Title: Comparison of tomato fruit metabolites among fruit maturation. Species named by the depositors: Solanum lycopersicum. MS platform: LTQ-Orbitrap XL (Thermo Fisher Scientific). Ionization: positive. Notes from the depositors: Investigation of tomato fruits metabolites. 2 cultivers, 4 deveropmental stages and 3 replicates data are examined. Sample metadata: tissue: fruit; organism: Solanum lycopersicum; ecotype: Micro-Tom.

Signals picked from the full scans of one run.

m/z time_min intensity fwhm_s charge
206.102 1.97 9.6e4 16 -
280.995 1.97 4.8e4 64 -
611.245 1.97 3.6e4 20 -
298.150 2.00 1.9e5 16 1
473.105 2.00 1.3e5 13 1
886.319 2.00 6.4e4 11 -
457.131 2.00 3.2e4 11 -
379.160 2.03 4.5e4 18 -
327.374 2.03 3.3e4 9 -
184.060 2.06 2.1e5 15 -
199.097 2.06 1.5e5 17 1
348.129 2.06 5.8e4 18 -
240.144 2.06 4.4e4 15 -
174.076 2.06 3.9e4 23 -
217.107 2.09 1.7e5 17 1
223.118 2.09 7.8e4 19 1
163.075 2.09 3.6e4 17 -
235.185 2.09 3.6e4 57 -
124.039 2.09 3.3e4 38 -
232.154 2.09 2.9e4 55 -
664.230 2.09 2.8e4 19 -
181.086 2.12 6.6e4 19 -
140.034 2.12 4.6e4 17 -
225.079 2.19 5.9e4 17 -
235.175 2.19 2.9e4 43 -
327.383 2.25 2.9e4 17 -
314.145 2.28 1.1e5 18 1
207.050 2.31 2.4e5 23 1
436.342 2.31 2.9e4 35 -
224.076 2.33 2.8e5 20 -
189.039 2.33 6.9e4 21 -
538.127 2.33 5.9e4 19 1
195.123 2.33 3.8e4 60 -
199.004 2.33 3.4e4 5 -
327.373 2.33 3.4e4 7 -
383.145 2.36 6.8e4 13 -
286.092 2.39 6.7e4 15 -
306.191 2.39 3.0e4 55 -
361.149 2.44 4.0e4 22 -
166.086 2.47 2.9e5 6 -
396.186 2.47 7.1e4 22 1
379.160 2.47 4.7e4 19 1
240.134 2.50 4.5e4 15 -
327.387 2.50 3.0e4 11 -
119.070 2.50 2.9e4 22 -
555.255 2.52 5.6e4 13 1
225.087 2.52 3.4e4 25 -
519.218 2.52 2.8e4 18 -
185.165 2.54 1.4e5 15 2
369.322 2.54 1.3e5 21 1
353.197 2.54 8.1e4 8 -
191.082 2.54 6.1e4 19 -
457.218 2.54 4.3e4 22 -
567.379 2.54 2.8e4 20 -
175.087 2.56 3.3e4 16 -
366.202 2.59 5.1e4 15 -
661.224 2.59 4.3e4 12 1
160.080 2.59 3.5e4 14 -
581.234 2.61 9.1e4 16 1
190.107 2.61 8.7e4 26 -
327.402 2.61 4.0e4 6 -
342.181 2.61 3.3e4 9 -
528.255 2.61 2.9e4 15 -
371.338 2.63 3.6e4 14 -
327.398 2.63 2.9e4 10 -
186.173 2.65 3.4e4 24 -
518.236 2.65 3.1e4 13 -
166.082 2.67 1.8e5 16 -
166.074 2.67 7.2e4 13 -
120.077 2.67 4.7e4 13 -
570.218 2.69 2.9e5 12 1
166.089 2.69 2.4e5 19 -
166.078 2.69 8.8e4 19 -
166.096 2.69 7.5e4 15 -
166.094 2.69 7.5e4 15 -
166.075 2.69 6.8e4 15 -
208.100 2.69 6.7e4 14 -
166.105 2.69 4.6e4 8 -
166.066 2.69 4.3e4 13 -
331.165 2.71 1.6e5 12 1
266.011 2.71 7.4e4 20 -
346.150 2.71 3.8e4 20 -
685.281 2.71 3.4e4 12 -
107.049 2.71 3.2e4 20 -
327.393 2.71 3.0e4 9 -
472.254 2.71 2.7e4 21 -
342.141 2.74 1.3e5 16 1
167.083 2.74 8.9e4 18 -
103.054 2.74 8.9e4 9 -
282.055 2.74 5.3e4 18 -
534.191 2.74 5.1e4 13 1
385.084 2.74 5.0e4 16 -
550.164 2.74 4.5e4 12 -
209.092 2.74 4.1e4 19 -
401.129 2.74 4.0e4 13 -
520.202 2.74 3.6e4 12 -
540.209 2.74 3.1e4 12 -
556.363 2.74 3.0e4 16 1
410.217 2.74 2.9e4 15 -
650.208 2.76 2.5e5 14 1
